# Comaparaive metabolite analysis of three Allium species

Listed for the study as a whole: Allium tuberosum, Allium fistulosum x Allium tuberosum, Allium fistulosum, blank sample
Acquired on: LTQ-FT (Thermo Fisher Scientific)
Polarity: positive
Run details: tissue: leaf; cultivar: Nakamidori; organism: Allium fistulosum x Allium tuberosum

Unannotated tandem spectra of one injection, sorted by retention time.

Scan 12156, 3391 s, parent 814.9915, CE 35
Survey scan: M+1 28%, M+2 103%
242.021 [792]
343.946 [1510]
345.997 [1267]
437.986 [7861]
438.977 [1698]
439.962 [10000]
441.034 [597]
531.995 [933]
534.086 [1057]
619.095 [857]

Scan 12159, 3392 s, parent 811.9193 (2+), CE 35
666.542 [1342]
680.285 [5039]
681.064 [2925]
722.765 [1605]
723.541 [1069]
736.776 [10000]
737.655 [6445]
788.262 [1447]
788.981 [1199]
1165.617 [2241]

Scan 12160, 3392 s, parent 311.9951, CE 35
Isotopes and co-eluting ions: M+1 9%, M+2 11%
203.948 [2048]
206.011 [977]
210.076 [616]
211.127 [485]
246.073 [5967]
247.077 [1019]
248.074 [2844]
269.967 [5474]
283.092 [640]
283.963 [10000]

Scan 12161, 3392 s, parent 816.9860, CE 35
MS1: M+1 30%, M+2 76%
242.075 [903]
343.935 [908]
346.038 [1328]
348.024 [776]
437.996 [3691]
439.002 [1735]
439.981 [10000]
440.929 [2106]
441.898 [4421]
534.032 [1185]

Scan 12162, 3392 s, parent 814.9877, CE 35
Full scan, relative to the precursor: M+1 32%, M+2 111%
242.047 [1002]
344.064 [1539]
346.020 [1372]
437.988 [7949]
439.002 [1703]
439.988 [10000]
455.685 [480]
531.915 [1221]
534.017 [1331]
617.155 [503]

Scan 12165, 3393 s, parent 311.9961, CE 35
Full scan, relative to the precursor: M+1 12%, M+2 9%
203.885 [1945]
206.022 [886]
210.067 [642]
211.180 [634]
246.036 [6382]
247.064 [1348]
248.047 [3499]
270.024 [5869]
283.113 [1181]
284.015 [10000]

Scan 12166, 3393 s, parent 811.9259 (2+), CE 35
666.261 [1121]
680.329 [4585]
681.081 [1389]
722.869 [1230]
736.439 [1715]
737.055 [10000]
737.989 [1058]
788.522 [2371]
793.727 [819]
1165.558 [1678]

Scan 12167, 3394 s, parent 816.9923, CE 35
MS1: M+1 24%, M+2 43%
242.016 [773]
344.002 [848]
346.019 [1110]
347.925 [708]
437.974 [2634]
439.013 [1622]
440.031 [10000]
441.036 [2448]
441.983 [4644]
533.931 [1101]

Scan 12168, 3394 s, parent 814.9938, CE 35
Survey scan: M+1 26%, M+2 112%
242.168 [688]
343.950 [1803]
345.994 [1639]
437.998 [7671]
438.946 [1915]
439.992 [10000]
455.180 [645]
531.959 [1008]
534.014 [1255]
619.064 [739]

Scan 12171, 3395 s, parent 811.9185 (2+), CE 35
666.294 [1288]
680.247 [4651]
681.067 [2145]
723.095 [1765]
736.786 [10000]
737.525 [4287]
788.572 [2234]
793.604 [1153]
1066.498 [847]
1165.576 [1978]

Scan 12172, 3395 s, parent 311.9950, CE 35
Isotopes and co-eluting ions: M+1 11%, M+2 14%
204.006 [1819]
205.967 [977]
210.161 [723]
211.153 [653]
245.996 [5518]
247.051 [1886]
248.084 [2812]
269.968 [5249]
283.184 [2208]
283.995 [10000]

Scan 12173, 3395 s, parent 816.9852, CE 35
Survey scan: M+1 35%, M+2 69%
242.035 [712]
343.946 [1108]
345.957 [2059]
437.976 [3459]
439.086 [1506]
439.977 [10000]
441.022 [2798]
441.963 [4695]
534.001 [1254]
536.014 [831]

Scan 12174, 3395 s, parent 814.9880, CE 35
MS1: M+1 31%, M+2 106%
242.071 [991]
343.985 [1763]
345.982 [1102]
437.940 [8462]
439.070 [2152]
439.995 [10000]
457.453 [807]
532.010 [1180]
533.962 [1158]
617.102 [652]

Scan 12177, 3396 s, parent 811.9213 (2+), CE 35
666.555 [1509]
680.333 [5435]
680.958 [1404]
722.817 [1561]
736.819 [10000]
737.519 [5796]
788.626 [3125]
802.128 [1082]
1164.620 [916]
1165.570 [1903]

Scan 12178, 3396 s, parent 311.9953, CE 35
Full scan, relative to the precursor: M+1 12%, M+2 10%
204.020 [1884]
205.967 [827]
245.285 [1120]
246.088 [5342]
247.089 [2111]
248.058 [3000]
269.096 [791]
269.980 [5010]
283.012 [2081]
284.060 [10000]

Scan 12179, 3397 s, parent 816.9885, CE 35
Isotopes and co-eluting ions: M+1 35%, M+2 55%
343.984 [904]
346.026 [1517]
348.055 [825]
437.935 [2810]
439.123 [1858]
439.968 [10000]
440.977 [1844]
442.016 [4944]
533.977 [1324]
619.155 [783]

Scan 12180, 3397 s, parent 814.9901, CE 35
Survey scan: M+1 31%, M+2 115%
242.109 [1101]
343.891 [1482]
345.956 [1603]
437.949 [8535]
439.106 [1903]
439.975 [10000]
531.963 [1020]
532.978 [556]
533.978 [1284]
619.143 [735]

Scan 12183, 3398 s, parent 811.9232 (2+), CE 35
666.473 [1354]
680.291 [4475]
681.070 [1641]
723.015 [1632]
736.438 [1538]
737.059 [10000]
737.985 [1073]
788.529 [2202]
793.667 [837]
1165.546 [1670]

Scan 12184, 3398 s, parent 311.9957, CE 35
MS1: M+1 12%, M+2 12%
177.046 [594]
204.025 [2357]
206.019 [1139]
210.114 [726]
246.082 [5894]
247.083 [1355]
248.048 [2808]
269.931 [5601]
283.144 [1096]
284.004 [10000]

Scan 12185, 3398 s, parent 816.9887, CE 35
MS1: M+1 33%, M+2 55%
242.034 [673]
346.073 [1523]
437.928 [3188]
439.154 [1879]
439.992 [10000]
441.003 [2198]
442.062 [5527]
457.293 [815]
533.994 [905]
619.033 [681]

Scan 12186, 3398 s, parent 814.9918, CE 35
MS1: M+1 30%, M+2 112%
242.057 [1014]
343.874 [1669]
346.011 [1182]
437.912 [8770]
438.924 [1721]
439.945 [10000]
441.104 [674]
531.994 [1309]
533.986 [1495]
619.118 [641]

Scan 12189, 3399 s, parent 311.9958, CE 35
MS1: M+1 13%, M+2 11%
204.046 [2130]
206.075 [874]
211.136 [671]
246.060 [5884]
247.071 [1719]
248.051 [3052]
269.234 [772]
269.945 [5239]
283.133 [1737]
284.123 [10000]

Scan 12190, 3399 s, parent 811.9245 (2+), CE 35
666.228 [820]
680.259 [3367]
681.041 [1675]
722.834 [782]
736.939 [10000]
737.981 [776]
788.563 [1624]
794.045 [744]
1164.549 [691]
1165.548 [1289]

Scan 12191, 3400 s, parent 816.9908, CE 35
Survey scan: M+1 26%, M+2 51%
241.989 [733]
343.965 [1027]
346.052 [1749]
437.953 [3408]
439.203 [2502]
439.940 [10000]
441.042 [2448]
441.971 [4482]
534.004 [1519]
619.161 [690]

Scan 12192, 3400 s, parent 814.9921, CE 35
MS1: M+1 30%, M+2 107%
242.024 [980]
343.964 [1780]
345.964 [1615]
437.995 [8086]
439.010 [1499]
439.938 [10000]
440.937 [649]
532.069 [1046]
533.988 [1525]
619.085 [681]

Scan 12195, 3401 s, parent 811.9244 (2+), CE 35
666.203 [1377]
680.426 [6431]
722.832 [1420]
736.837 [10000]
737.501 [4695]
788.656 [2820]
793.778 [1191]
1066.529 [808]
1164.568 [861]
1165.554 [2216]

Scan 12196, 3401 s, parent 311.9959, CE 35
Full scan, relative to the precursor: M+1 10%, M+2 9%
177.055 [490]
203.982 [2031]
206.074 [958]
211.096 [796]
246.079 [6035]
247.052 [1313]
248.070 [3372]
269.997 [5098]
283.023 [941]
284.003 [10000]

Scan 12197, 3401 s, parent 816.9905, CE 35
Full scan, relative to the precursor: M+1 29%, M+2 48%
242.095 [576]
343.919 [869]
346.009 [1534]
437.992 [2551]
439.016 [1125]
440.016 [10000]
441.044 [2141]
441.978 [4448]
533.995 [1586]
535.982 [734]

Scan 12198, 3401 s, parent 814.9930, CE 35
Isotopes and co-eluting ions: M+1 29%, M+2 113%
242.052 [834]
343.942 [1302]
346.059 [1455]
437.971 [7915]
438.936 [1288]
439.940 [10000]
441.065 [689]
531.992 [1037]
534.050 [1776]
619.146 [795]

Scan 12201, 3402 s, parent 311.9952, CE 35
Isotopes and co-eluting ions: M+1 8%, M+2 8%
177.053 [531]
203.963 [1780]
206.031 [1080]
211.115 [614]
246.034 [5161]
247.038 [1078]
248.059 [2693]
269.937 [4448]
283.117 [782]
284.078 [10000]

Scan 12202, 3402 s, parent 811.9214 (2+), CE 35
666.309 [1366]
680.321 [5132]
681.074 [1223]
722.776 [1158]
736.833 [10000]
737.593 [3071]
788.600 [2347]
794.045 [776]
1164.621 [850]
1165.599 [1824]

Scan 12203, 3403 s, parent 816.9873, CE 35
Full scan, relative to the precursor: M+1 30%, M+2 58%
343.936 [963]
345.946 [1621]
437.971 [2917]
439.017 [1373]
439.998 [10000]
441.045 [1957]
441.980 [4714]
457.370 [735]
533.968 [1378]
535.955 [728]

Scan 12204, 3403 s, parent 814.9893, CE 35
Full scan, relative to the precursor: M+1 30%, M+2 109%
241.969 [579]
344.016 [1315]
346.068 [1436]
437.918 [7256]
439.007 [1740]
439.931 [10000]
441.021 [770]
455.521 [636]
531.946 [971]
534.049 [994]

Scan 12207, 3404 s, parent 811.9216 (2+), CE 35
666.555 [980]
679.981 [1108]
680.585 [2976]
722.835 [899]
737.010 [10000]
788.562 [1881]
802.229 [624]
1164.521 [601]
1165.570 [1348]
1222.649 [604]

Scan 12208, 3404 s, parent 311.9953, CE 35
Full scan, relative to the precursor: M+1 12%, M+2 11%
177.002 [602]
203.961 [1953]
206.026 [1055]
211.131 [646]
246.021 [5728]
247.081 [1169]
248.034 [2937]
269.888 [5161]
283.143 [1083]
284.002 [10000]

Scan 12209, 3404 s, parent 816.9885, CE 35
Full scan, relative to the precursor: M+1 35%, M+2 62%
242.039 [898]
344.035 [854]
345.877 [1843]
437.938 [3301]
439.219 [1680]
439.941 [10000]
440.992 [1682]
441.947 [5181]
457.411 [743]
533.933 [1558]

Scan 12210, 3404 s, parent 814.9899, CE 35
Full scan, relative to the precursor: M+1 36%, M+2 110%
242.020 [1051]
343.916 [1619]
346.048 [1385]
437.961 [8442]
439.122 [2062]
439.987 [10000]
441.094 [668]
531.987 [1183]
533.962 [1545]
617.171 [626]

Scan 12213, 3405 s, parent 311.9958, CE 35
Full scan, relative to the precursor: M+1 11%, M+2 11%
176.981 [542]
204.013 [2007]
206.082 [804]
211.086 [590]
245.967 [6021]
247.025 [1436]
248.039 [2805]
269.955 [4629]
283.012 [1008]
283.994 [10000]

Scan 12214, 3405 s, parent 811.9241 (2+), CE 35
666.413 [1517]
680.236 [4629]
681.034 [1687]
723.064 [1552]
736.861 [10000]
737.600 [3213]
788.368 [1685]
789.142 [818]
793.752 [997]
1165.575 [1661]

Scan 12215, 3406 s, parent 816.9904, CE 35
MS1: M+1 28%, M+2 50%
242.126 [870]
343.831 [879]
345.948 [1807]
348.049 [764]
437.977 [3003]
439.009 [994]
439.950 [10000]
440.983 [2040]
441.938 [5156]
534.008 [1207]

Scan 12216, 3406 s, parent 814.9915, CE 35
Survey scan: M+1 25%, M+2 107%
242.106 [964]
343.918 [1643]
346.049 [1539]
437.972 [8745]
439.129 [2440]
439.928 [10000]
441.023 [798]
532.026 [1262]
533.988 [1333]
619.042 [622]

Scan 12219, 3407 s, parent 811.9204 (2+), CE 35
666.244 [1033]
680.429 [5962]
722.830 [1039]
736.758 [10000]
737.506 [5156]
788.615 [2610]
793.970 [1248]
802.175 [840]
1066.556 [970]
1165.540 [1774]

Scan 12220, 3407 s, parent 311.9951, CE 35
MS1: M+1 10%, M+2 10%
203.993 [2035]
206.010 [842]
245.213 [684]
246.068 [5605]
246.995 [2041]
247.986 [3174]
269.038 [749]
269.930 [4719]
283.054 [2045]
284.029 [10000]

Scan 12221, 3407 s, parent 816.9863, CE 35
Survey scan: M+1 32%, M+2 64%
242.033 [890]
344.083 [836]
346.050 [1813]
348.030 [774]
438.009 [2944]
439.011 [1252]
439.996 [10000]
441.020 [2441]
442.006 [5034]
533.957 [1436]

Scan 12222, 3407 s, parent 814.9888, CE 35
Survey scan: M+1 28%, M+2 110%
242.096 [1110]
343.995 [1661]
345.988 [1401]
437.968 [8740]
438.998 [2086]
439.972 [10000]
441.049 [602]
531.924 [1512]
533.982 [1539]
619.076 [800]

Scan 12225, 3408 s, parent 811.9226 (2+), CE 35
666.228 [1048]
680.418 [5903]
722.848 [1179]
736.805 [10000]
737.620 [3403]
788.562 [2251]
794.013 [980]
802.176 [772]
1165.555 [1893]
1166.560 [801]

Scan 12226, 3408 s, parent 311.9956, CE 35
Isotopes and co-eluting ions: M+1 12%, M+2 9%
176.970 [715]
203.978 [2240]
205.948 [941]
245.075 [665]
246.057 [6123]
247.068 [2131]
248.055 [3342]
269.931 [5605]
283.001 [1606]
283.983 [10000]

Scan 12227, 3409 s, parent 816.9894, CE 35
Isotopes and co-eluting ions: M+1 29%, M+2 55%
242.074 [875]
343.975 [951]
345.997 [1724]
437.984 [2788]
439.115 [1443]
439.979 [10000]
441.112 [2488]
442.023 [4280]
534.029 [1122]
619.065 [693]

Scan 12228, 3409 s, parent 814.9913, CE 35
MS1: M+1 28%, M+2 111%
242.077 [774]
343.867 [1747]
346.018 [1541]
437.971 [8140]
439.108 [2103]
439.973 [10000]
441.070 [622]
457.399 [899]
531.944 [976]
533.968 [1667]

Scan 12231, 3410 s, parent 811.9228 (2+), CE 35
666.272 [1177]
680.256 [4468]
681.028 [1466]
722.985 [1633]
736.349 [1331]
737.020 [10000]
737.953 [1355]
788.564 [2498]
793.581 [890]
1165.628 [1653]

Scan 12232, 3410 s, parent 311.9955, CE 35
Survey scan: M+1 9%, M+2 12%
203.977 [1798]
205.939 [859]
210.092 [533]
211.220 [477]
246.078 [5415]
247.058 [1415]
248.046 [3259]
270.030 [4954]
283.155 [1570]
284.052 [10000]

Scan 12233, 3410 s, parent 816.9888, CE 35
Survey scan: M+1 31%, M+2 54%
242.106 [657]
343.958 [845]
345.874 [2092]
438.005 [2905]
439.122 [1295]
439.985 [10000]
440.977 [2007]
441.944 [4985]
533.956 [1299]
619.140 [652]

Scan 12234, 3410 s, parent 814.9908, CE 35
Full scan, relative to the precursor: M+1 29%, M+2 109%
242.057 [932]
343.914 [1573]
346.048 [1614]
437.948 [7549]
438.987 [1609]
439.989 [10000]
441.073 [630]
455.504 [562]
531.938 [1179]
533.971 [1383]

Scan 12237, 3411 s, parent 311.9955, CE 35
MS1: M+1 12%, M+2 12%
176.988 [565]
203.988 [1886]
206.017 [900]
211.104 [684]
246.102 [5317]
247.089 [1672]
248.061 [2861]
270.020 [5142]
283.073 [1781]
283.992 [10000]

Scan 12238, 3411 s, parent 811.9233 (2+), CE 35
666.184 [1230]
680.259 [5020]
681.055 [2075]
722.888 [1225]
736.781 [10000]
737.553 [5317]
788.539 [3215]
802.250 [1058]
1164.513 [1045]
1165.517 [2081]

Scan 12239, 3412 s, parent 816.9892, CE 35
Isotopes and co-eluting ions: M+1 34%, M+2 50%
242.104 [891]
343.925 [903]
345.911 [1842]
348.038 [853]
437.935 [3008]
439.095 [1556]
439.997 [10000]
441.001 [1823]
442.029 [5381]
534.057 [1349]

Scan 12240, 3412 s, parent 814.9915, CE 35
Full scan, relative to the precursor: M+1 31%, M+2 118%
241.957 [603]
343.960 [1340]
345.950 [1101]
437.975 [7891]
439.019 [1249]
439.977 [10000]
441.049 [768]
455.653 [537]
531.911 [1003]
534.082 [1522]

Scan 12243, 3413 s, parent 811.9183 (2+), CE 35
666.182 [1288]
680.267 [4951]
681.018 [2133]
722.841 [1177]
736.779 [10000]
737.411 [3259]
738.119 [1187]
788.523 [2362]
802.175 [1053]
1165.530 [1919]

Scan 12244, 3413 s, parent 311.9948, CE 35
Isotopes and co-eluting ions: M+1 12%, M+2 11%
203.989 [1832]
206.060 [932]
211.129 [522]
246.010 [5674]
247.097 [1353]
248.046 [3003]
249.101 [455]
269.837 [5649]
283.228 [920]
284.029 [10000]

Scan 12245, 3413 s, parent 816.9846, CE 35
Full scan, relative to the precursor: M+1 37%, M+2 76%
242.096 [835]
346.005 [1603]
348.081 [916]
437.989 [2585]
438.997 [1080]
440.021 [10000]
441.009 [1876]
441.970 [4678]
534.004 [1614]
536.062 [711]

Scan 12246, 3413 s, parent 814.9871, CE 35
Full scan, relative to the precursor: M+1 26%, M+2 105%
242.109 [854]
343.974 [1499]
345.935 [1648]
437.961 [8525]
438.990 [1570]
439.954 [10000]
440.999 [787]
532.007 [1003]
533.981 [1320]
619.159 [590]

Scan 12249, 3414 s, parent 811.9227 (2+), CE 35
666.554 [1109]
680.218 [3518]
680.967 [2001]
722.872 [1290]
736.817 [10000]
737.617 [3013]
788.434 [1328]
793.764 [842]
1164.597 [806]
1165.538 [1642]

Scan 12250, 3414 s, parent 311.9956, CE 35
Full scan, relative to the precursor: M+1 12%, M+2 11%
203.970 [2078]
206.088 [931]
210.095 [622]
246.026 [6177]
247.015 [1592]
248.044 [3118]
269.126 [859]
269.893 [4597]
283.207 [1721]
284.038 [10000]

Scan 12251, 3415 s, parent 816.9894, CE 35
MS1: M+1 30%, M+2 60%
242.113 [881]
345.973 [1687]
437.965 [3247]
439.020 [1423]
439.958 [10000]
441.001 [2343]
441.960 [4907]
533.996 [1417]
536.022 [781]
619.112 [784]

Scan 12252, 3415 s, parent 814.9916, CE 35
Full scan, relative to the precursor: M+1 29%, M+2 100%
242.116 [912]
344.005 [1208]
345.944 [1110]
437.964 [8721]
438.946 [1853]
439.985 [10000]
441.055 [736]
532.055 [953]
534.133 [1251]
619.070 [962]

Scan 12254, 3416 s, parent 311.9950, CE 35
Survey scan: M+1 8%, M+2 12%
203.990 [2148]
205.978 [972]
211.079 [634]
245.212 [625]
246.051 [6035]
247.017 [1742]
248.035 [3237]
269.935 [5498]
283.180 [1831]
284.051 [10000]

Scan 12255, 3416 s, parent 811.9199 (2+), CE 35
666.213 [1173]
680.412 [5796]
722.865 [1321]
736.793 [10000]
737.518 [3540]
788.587 [2408]
802.191 [974]
1164.527 [797]
1165.521 [1869]
1222.614 [707]

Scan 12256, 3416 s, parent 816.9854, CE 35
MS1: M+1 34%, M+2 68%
242.070 [976]
345.952 [1439]
438.073 [4041]
439.006 [1050]
439.979 [10000]
440.978 [2480]
441.917 [4060]
457.446 [701]
534.127 [1113]
619.076 [668]

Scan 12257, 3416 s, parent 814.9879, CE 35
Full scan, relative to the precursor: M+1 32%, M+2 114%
242.144 [848]
343.951 [1603]
345.913 [1444]
437.948 [8374]
439.085 [2048]
439.961 [10000]
457.493 [771]
532.033 [1067]
534.016 [1730]
619.213 [683]

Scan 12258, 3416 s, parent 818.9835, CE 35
439.969 [8462]
440.954 [3950]
441.994 [10000]
443.964 [2334]
680.486 [2778]
736.361 [5171]
737.144 [2355]
778.106 [3218]
786.380 [3137]
787.122 [4763]

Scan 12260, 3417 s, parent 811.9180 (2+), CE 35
666.592 [1927]
680.238 [4727]
681.037 [2556]
722.864 [1534]
736.769 [10000]
737.523 [4590]
788.374 [1730]
793.689 [1362]
802.232 [1127]
1165.596 [1979]

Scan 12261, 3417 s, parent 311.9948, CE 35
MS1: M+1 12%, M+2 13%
203.952 [1946]
205.970 [1046]
210.162 [700]
211.097 [731]
246.052 [5957]
247.072 [1892]
248.113 [3403]
269.933 [5552]
283.203 [1825]
284.036 [10000]

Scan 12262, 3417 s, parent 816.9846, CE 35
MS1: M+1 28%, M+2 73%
242.100 [951]
343.964 [894]
345.947 [1796]
348.050 [869]
438.034 [3540]
439.275 [1566]
440.028 [10000]
441.041 [2343]
441.991 [4900]
533.978 [1322]

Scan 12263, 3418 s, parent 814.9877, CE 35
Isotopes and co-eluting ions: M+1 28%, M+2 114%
242.102 [908]
343.962 [1709]
345.961 [1573]
437.954 [8735]
439.103 [2223]
439.967 [10000]
532.006 [880]
533.971 [1403]
617.111 [586]
619.294 [608]

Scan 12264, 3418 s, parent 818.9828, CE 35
345.925 [1917]
439.915 [7827]
441.040 [2632]
441.997 [10000]
442.963 [2773]
443.984 [2000]
679.952 [3096]
736.352 [3687]
786.409 [4126]
787.117 [4409]

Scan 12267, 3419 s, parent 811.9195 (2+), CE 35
666.213 [1203]
680.284 [5063]
681.127 [1571]
722.826 [1130]
736.802 [10000]
737.521 [3958]
788.559 [2615]
793.690 [1070]
802.216 [951]
1165.596 [1853]

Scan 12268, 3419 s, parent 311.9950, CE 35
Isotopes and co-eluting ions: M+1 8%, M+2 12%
203.929 [1790]
206.046 [737]
210.131 [729]
211.162 [600]
246.046 [5801]
247.024 [1293]
248.006 [3030]
269.854 [5190]
283.137 [1019]
284.000 [10000]

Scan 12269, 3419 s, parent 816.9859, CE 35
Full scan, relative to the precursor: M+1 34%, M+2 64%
242.150 [888]
343.936 [850]
345.941 [1711]
437.969 [3098]
439.135 [1456]
440.002 [10000]
441.048 [2438]
441.980 [5415]
533.982 [1335]
535.965 [790]

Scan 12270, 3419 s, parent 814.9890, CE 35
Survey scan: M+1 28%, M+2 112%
242.109 [1075]
344.075 [1144]
346.091 [1381]
437.933 [8652]
439.144 [1755]
439.971 [10000]
456.888 [596]
532.103 [1271]
533.957 [1140]
619.185 [604]

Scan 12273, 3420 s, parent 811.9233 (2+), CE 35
666.310 [1218]
680.265 [4583]
681.025 [1785]
723.014 [1707]
736.805 [10000]
737.537 [4121]
788.517 [2262]
793.685 [1170]
1164.741 [1116]
1165.600 [1525]

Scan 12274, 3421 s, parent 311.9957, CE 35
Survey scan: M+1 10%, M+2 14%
203.949 [1765]
206.020 [823]
210.137 [565]
211.128 [616]
246.014 [5605]
247.044 [1654]
248.036 [2915]
269.933 [5068]
283.201 [1466]
284.046 [10000]

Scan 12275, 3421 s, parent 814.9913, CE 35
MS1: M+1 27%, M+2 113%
242.041 [1216]
343.965 [1917]
346.005 [1328]
437.879 [7881]
439.149 [2313]
439.946 [10000]
441.033 [712]
531.949 [1470]
533.955 [1595]
619.069 [765]
